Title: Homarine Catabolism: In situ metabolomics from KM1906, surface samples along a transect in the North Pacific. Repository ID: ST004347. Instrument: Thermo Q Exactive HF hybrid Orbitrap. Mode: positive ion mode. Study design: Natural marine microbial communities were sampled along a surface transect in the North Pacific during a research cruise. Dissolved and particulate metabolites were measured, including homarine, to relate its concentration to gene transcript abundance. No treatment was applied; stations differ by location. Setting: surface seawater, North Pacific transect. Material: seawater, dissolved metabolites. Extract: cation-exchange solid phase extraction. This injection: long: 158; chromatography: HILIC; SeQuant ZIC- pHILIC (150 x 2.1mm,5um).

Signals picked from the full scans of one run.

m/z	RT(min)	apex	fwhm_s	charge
420.332	17.92	1.9e4	89	-
75.094	17.92	1.5e4	24	-
568.734	17.93	6.6e4	17	-
278.862	17.93	6.5e4	18	-
382.889	17.93	6.1e4	20	-
341.862	17.93	4.8e4	20	-
344.929	17.93	3.8e4	17	-
363.844	17.93	2.9e4	21	-
357.892	17.93	2.6e4	21	-
520.355	17.95	2.5e4	18	-
369.861	17.95	2.4e4	25	-
381.854	17.95	2.3e4	21	-
500.804	17.95	2.1e4	17	-
227.250	17.95	1.9e4	79	-
537.810	17.95	1.5e4	9	-
216.159	17.95	1.5e4	49	-
544.799	17.98	1.7e4	21	-
384.403	17.98	1.7e4	61	-
328.834	18.00	7.5e4	24	-
322.826	18.00	3.4e4	21	-
425.856	18.00	1.8e4	11	-
185.154	18.00	1.6e4	26	-
447.826	18.00	1.5e4	10	-
304.248	18.00	1.5e4	26	-
368.827	18.03	1.9e4	9	-
480.818	18.04	2.4e4	22	-
97.040	18.07	8.0e4	4	-
159.022	18.07	3.6e4	14	-
107.061	18.07	3.5e4	9	-
108.081	18.07	1.6e4	78	-
99.067	18.07	1.6e4	56	-
96.056	18.09	7.0e4	9	-
120.056	18.09	6.5e4	11	-
69.045	18.09	3.8e4	12	-
123.056	18.09	3.7e4	18	-
86.097	18.09	2.7e4	8	-
97.051	18.09	2.7e4	10	-
70.041	18.09	1.9e4	23	-
239.128	18.09	1.9e4	97	-
232.114	18.09	1.9e4	32	-
213.077	18.09	1.8e4	41	-
140.107	18.09	1.7e4	12	-
115.076	18.09	1.7e4	81	-
294.973	18.09	1.6e4	11	-
107.086	18.11	1.9e4	175	-
392.960	18.11	1.8e4	81	-
165.068	18.11	1.6e4	15	-
85.051	18.12	4.6e4	14	-
135.067	18.12	1.9e4	38	-
123.117	18.12	1.7e4	41	-
211.062	18.12	1.6e4	9	-
73.040	18.14	2.3e4	29	-
195.122	18.14	1.8e4	31	-
502.881	18.14	1.5e4	14	-
74.061	18.15	5.8e4	478	-
101.079	18.15	1.6e4	39	-
109.076	18.15	1.6e4	79	-
477.869	18.15	1.5e4	8	-
228.105	18.20	1.8e4	52	-
379.901	18.20	1.7e4	9	-
166.050	18.20	1.7e4	37	-
113.060	18.20	1.6e4	62	-
474.894	18.22	6.0e4	125	-
101.060	18.22	1.6e4	24	-
456.883	18.22	1.6e4	19	-
143.011	18.22	1.5e4	23	-
171.960	18.22	1.4e4	35	-
100.051	18.23	1.6e4	33	-
77.039	18.25	4.3e4	36	-
110.060	18.25	1.7e4	82	-
159.065	18.26	1.5e4	40	-
124.041	18.28	2.9e4	25	-
151.112	18.29	1.7e4	29	-
506.852	18.29	1.5e4	44	-
75.094	18.29	1.5e4	15	-
206.140	18.32	1.7e4	15	-
421.828	18.34	1.6e4	9	-
408.801	18.36	3.5e4	11	-
442.814	18.36	1.9e4	12	-
464.796	18.36	1.8e4	10	-
249.185	18.36	1.7e4	9	-
211.169	18.36	1.5e4	6	-
386.819	18.37	8.1e4	12	-
399.846	18.37	1.6e4	9	-
60.058	18.37	1.5e4	8	-
178.123	18.39	1.8e4	28	-
430.782	18.39	1.6e4	12	-
387.912	18.40	2.0e4	13	-
227.244	18.40	1.5e4	15	-
111.081	18.40	1.5e4	8	-
289.248	18.43	1.4e4	12	-
207.018	18.45	2.1e4	67	-
438.843	18.46	1.8e4	23	-
144.081	18.46	1.4e4	8	-
153.077	18.48	1.9e4	130	-
462.147	18.48	1.6e4	18	-
381.880	18.48	1.5e4	59	-
188.128	18.50	1.8e4	108	-
300.928	18.50	1.6e4	31	-
128.082	18.50	1.5e4	38	-
195.121	18.50	1.4e4	9	-
473.898	18.51	1.6e4	60	-
477.869	18.51	1.5e4	23	-
151.097	18.53	1.7e4	12	-
469.939	18.54	3.2e4	145	-
175.119	18.56	4.0e4	33	-
457.879	18.56	2.6e4	49	-
136.076	18.56	1.5e4	24	-
274.936	18.57	1.5e4	13	-
164.971	18.59	1.8e4	163	-
552.871	18.59	1.6e4	46	-
404.859	18.62	1.9e4	79	-
383.877	18.62	1.5e4	5	-
582.839	18.62	1.5e4	12	-
313.983	18.64	2.5e4	16	-
279.903	18.64	2.1e4	40	-
100.051	18.64	1.7e4	69	-
227.247	18.64	1.6e4	5	-
211.097	18.64	1.5e4	33	-
250.892	18.65	1.5e4	70	-
479.863	18.67	2.3e4	46	-
165.068	18.68	1.9e4	60	-
256.984	18.68	1.5e4	16	-
265.177	18.71	2.0e4	72	-
230.175	18.71	1.6e4	15	-
395.920	18.73	3.2e4	118	-
416.374	18.74	1.5e4	81	-
136.950	18.76	4.9e4	51	-
125.108	18.76	1.5e4	61	-
82.014	18.78	1.6e4	57	-
200.968	18.79	2.4e4	49	-
475.893	18.79	1.9e4	75	-
202.144	18.79	1.5e4	12	-
171.102	18.79	1.4e4	12	-
172.116	18.81	1.8e4	61	-
384.403	18.81	1.7e4	45	-
227.245	18.82	1.7e4	13	-
173.081	18.82	1.6e4	50	-
229.199	18.82	1.4e4	30	-
335.978	18.84	2.0e4	78	-
440.906	18.84	1.9e4	65	-
179.064	18.84	1.7e4	56	-
314.147	18.84	1.5e4	9	-
274.936	18.84	1.5e4	21	-
304.176	18.84	1.5e4	6	-
300.928	18.85	1.6e4	20	-
171.959	18.87	1.4e4	23	-
370.982	18.89	2.0e4	64	-
206.140	18.90	1.7e4	8	-
423.869	18.90	1.7e4	8	-
335.945	18.90	1.4e4	10	-
212.212	18.92	1.5e4	51	-
496.872	18.92	1.5e4	20	-
176.962	18.92	1.4e4	8	-
124.042	18.93	2.5e4	18	-
100.025	18.96	1.8e4	27	-
141.051	18.98	5.6e4	35	-
358.877	18.98	1.6e4	14	-
462.147	18.99	1.9e4	53	-
453.881	18.99	1.7e4	15	-
240.142	18.99	1.5e4	28	-
210.930	19.01	1.6e4	34	-
239.932	19.03	1.5e4	13	-
298.902	19.03	1.5e4	18	-
227.243	19.04	1.9e4	8	-
210.196	19.06	1.6e4	26	-
178.036	19.06	1.5e4	8	-
176.962	19.10	1.8e4	43	-
124.042	19.12	2.4e4	3	-
102.034	19.12	1.5e4	10	-
213.077	19.12	1.5e4	27	-
198.950	19.14	1.5e4	45	-
218.984	19.15	1.9e4	82	-
314.886	19.15	1.8e4	64	-
318.900	19.15	1.7e4	15	-
128.082	19.15	1.4e4	19	-
124.041	19.17	2.5e4	13	-
227.245	19.17	2.0e4	36	-
101.080	19.17	1.5e4	18	-
211.097	19.18	1.8e4	35	-
111.039	19.18	1.4e4	25	-
300.928	19.20	1.9e4	23	-
170.154	19.20	1.9e4	162	-
383.877	19.20	1.6e4	35	-
139.050	19.20	1.5e4	7	-
141.051	19.21	5.8e4	17	-
128.093	19.21	1.7e4	75	-
108.045	19.21	1.5e4	21	-
318.939	19.23	3.9e4	88	-
212.165	19.23	1.8e4	107	-
232.114	19.23	1.6e4	9	-
143.011	19.23	1.6e4	59	-
104.107	19.23	1.5e4	59	-
77.039	19.24	4.9e4	56	-
159.065	19.24	2.0e4	57	-
166.050	19.24	1.9e4	27	-
230.175	19.24	1.7e4	46	-
278.995	19.24	1.6e4	15	-
107.061	19.24	1.5e4	10	-
236.898	19.28	1.7e4	35	-
86.097	19.28	1.7e4	39	-
109.076	19.28	1.4e4	21	-
298.902	19.29	1.9e4	44	-
398.913	19.31	1.9e4	46	-
93.041	19.31	1.8e4	29	-
211.062	19.32	1.6e4	35	-
124.097	19.32	1.6e4	95	-
316.188	19.32	1.5e4	38	-
189.114	19.32	1.4e4	11	-
119.062	19.35	1.7e4	12	-
143.107	19.35	1.6e4	116	-
506.853	19.37	1.6e4	46	-
141.051	19.38	7.1e4	30	-
397.916	19.38	3.2e4	43	-
159.149	19.38	1.9e4	9	-
304.248	19.38	1.7e4	40	-
257.968	19.38	1.5e4	12	-
135.067	19.40	1.8e4	96	-
214.255	19.40	1.7e4	25	-
333.056	19.41	2.5e4	14	-
125.096	19.41	1.6e4	53	-
440.906	19.43	1.8e4	56	-
112.087	19.43	1.7e4	39	-
111.081	19.45	1.6e4	8	-
71.050	19.48	1.8e4	70	-
312.041	19.48	1.6e4	52	-
233.967	19.48	1.4e4	80	-
502.881	19.49	2.2e4	25	-
227.245	19.49	1.8e4	20	-
232.114	19.49	1.8e4	9	-
304.176	19.49	1.5e4	34	-
175.119	19.49	1.4e4	13	-
198.944	19.49	1.4e4	10	-
107.086	19.51	2.7e4	6	-
456.883	19.51	2.3e4	7	-
265.177	19.51	2.0e4	23	-
174.113	19.51	1.7e4	92	-
380.858	19.51	1.6e4	8	-
373.946	19.52	2.1e4	149	-
453.881	19.54	2.0e4	24	-
188.948	19.54	1.6e4	24	-
101.060	19.55	1.7e4	90	-
97.065	19.55	1.6e4	14	-
256.984	19.55	1.5e4	21	-
182.027	19.55	1.5e4	27	-
239.932	19.55	1.4e4	44	-
552.871	19.57	1.6e4	30	-
300.977	19.57	1.5e4	50	-
77.039	19.59	4.9e4	25	-
375.887	19.59	1.5e4	11	-
166.065	19.62	2.2e4	37	-
82.053	19.62	1.4e4	16	-
179.011	19.63	1.7e4	23	-
234.116	19.63	1.5e4	14	-
124.041	19.65	3.1e4	20	-
390.964	19.65	2.1e4	122	-
240.142	19.65	1.5e4	21	-
304.248	19.66	1.8e4	11	-
298.910	19.66	1.8e4	20	-
398.913	19.66	1.8e4	21	-
303.903	19.68	1.5e4	38	-
300.928	19.69	1.9e4	13	-
185.117	19.69	1.8e4	21	-
211.097	19.69	1.7e4	6	-
128.071	19.69	1.7e4	9	-
166.050	19.69	1.6e4	21	-
128.144	19.69	1.5e4	16	-
97.051	19.69	1.5e4	17	-
239.128	19.69	1.4e4	19	-
213.278	19.71	2.1e4	110	-
213.077	19.71	1.8e4	16	-
128.082	19.71	1.7e4	37	-
140.107	19.71	1.6e4	21	-
229.199	19.71	1.5e4	25	-
221.017	19.74	1.8e4	119	-
171.102	19.76	1.8e4	19	-
70.041	19.76	1.6e4	26	-
202.144	19.76	1.6e4	20	-
101.079	19.77	1.9e4	59	-
159.065	19.77	1.8e4	60	-
420.332	19.77	1.8e4	105	-
230.175	19.77	1.7e4	113	-
207.018	19.79	2.5e4	32	-
111.039	19.79	1.6e4	15	-
274.937	19.80	1.9e4	27	-
180.940	19.80	1.6e4	43	-
143.011	19.80	1.6e4	42	-
109.076	19.82	1.7e4	18	-
356.280	19.82	1.6e4	17	-
165.068	19.83	1.9e4	24	-
127.087	19.83	1.6e4	38	-
316.188	19.83	1.5e4	29	-
197.009	19.83	1.4e4	26	-
61.048	19.85	1.5e4	20	-
141.051	19.88	5.9e4	14	-
151.112	19.88	1.9e4	17	-
72.045	19.88	1.6e4	46	-
462.147	19.90	2.2e4	10	-
266.915	19.90	1.4e4	6	-
300.928	19.91	1.7e4	20	-
261.121	19.91	1.6e4	29	-
212.165	19.91	1.6e4	8	-
274.994	19.91	1.5e4	8	-
314.886	19.93	1.7e4	15	-
475.894	19.94	2.5e4	7	-
218.984	19.94	1.7e4	25	-
299.943	19.94	1.5e4	15	-
77.039	19.97	5.0e4	12	-
233.122	19.99	1.8e4	30	-
412.889	19.99	1.6e4	50	-
94.046	20.01	1.4e4	18	-
258.916	20.01	1.4e4	15	-
318.900	20.02	1.9e4	51	-
111.039	20.02	1.7e4	8	-
124.042	20.04	3.1e4	21	-
323.910	20.05	1.7e4	11	-
234.116	20.08	1.6e4	18	-
210.196	20.08	1.6e4	13	-
193.095	20.08	1.6e4	13	-
280.984	20.08	1.5e4	20	-
356.280	20.10	1.7e4	13	-
274.994	20.10	1.6e4	18	-
105.034	20.13	2.0e4	155	-
257.968	20.13	1.5e4	20	-
104.107	20.15	1.8e4	22	-
84.058	20.15	1.5e4	15	-
195.088	20.16	2.0e4	55	-
127.075	20.18	1.6e4	123	-
186.953	20.19	3.5e4	89	-
198.149	20.19	2.0e4	19	-
189.114	20.19	1.5e4	10	-
324.077	20.21	3.6e4	67	-
237.076	20.21	2.2e4	19	-
212.165	20.21	1.8e4	21	-
171.102	20.21	1.8e4	60	-
127.062	20.21	1.7e4	13	-
108.045	20.21	1.7e4	34	-
146.926	20.21	1.6e4	6	-
304.248	20.21	1.6e4	33	-
188.948	20.21	1.6e4	75	-
95.061	20.22	7.3e4	16	-
97.040	20.22	7.1e4	17	-
85.051	20.22	5.2e4	13	-
96.056	20.22	5.0e4	17	-
137.057	20.22	4.4e4	5	-
159.022	20.22	4.0e4	9	-
123.056	20.22	3.6e4	16	-
97.051	20.22	3.1e4	10	-
334.090	20.22	2.3e4	124	-
159.149	20.22	1.9e4	107	-
256.984	20.22	1.8e4	136	-
211.097	20.22	1.8e4	40	-
211.062	20.22	1.7e4	100	-
108.056	20.22	1.7e4	10	-
258.916	20.22	1.6e4	6	-
178.123	20.22	1.6e4	39	-
151.097	20.22	1.6e4	46	-
356.280	20.22	1.5e4	6	-
111.067	20.24	7.6e4	51	-
120.056	20.24	4.4e4	15	-
117.103	20.24	2.5e4	17	-
70.041	20.24	2.4e4	22	-
182.027	20.24	1.8e4	22	-
144.081	20.24	1.8e4	24	-
216.160	20.24	1.7e4	7	-
109.076	20.24	1.5e4	45	-
77.039	20.25	5.9e4	30	-
123.117	20.25	2.0e4	57	-
103.087	20.25	2.0e4	17	-
139.075	20.25	1.9e4	17	-
127.087	20.25	1.8e4	91	-
232.114	20.25	1.8e4	36	-
125.096	20.25	1.5e4	36	-
140.107	20.25	1.5e4	38	-
127.112	20.25	1.5e4	7	-
69.045	20.27	3.8e4	13	-
120.024	20.27	2.4e4	32	-
193.002	20.27	2.3e4	46	-
141.091	20.27	2.0e4	119	-
183.102	20.27	1.8e4	26	-
210.930	20.27	1.7e4	26	-
109.065	20.27	1.5e4	37	-
462.147	20.27	1.4e4	7	-
209.154	20.28	1.8e4	18	-
287.179	20.28	1.7e4	24	-
122.097	20.28	1.7e4	9	-
188.128	20.28	1.7e4	35	-
82.066	20.28	1.5e4	9	-
129.066	20.28	1.4e4	8	-
124.041	20.30	2.2e4	19	-
198.950	20.30	1.9e4	126	-
212.212	20.30	1.7e4	16	-
60.058	20.30	1.6e4	9	-
122.060	20.30	1.6e4	63	-
279.915	20.30	1.5e4	6	-
164.107	20.30	1.4e4	14	-
86.097	20.33	2.3e4	16	-
227.243	20.33	2.2e4	46	-
453.881	20.33	2.1e4	26	-
374.857	20.33	2.0e4	14	-
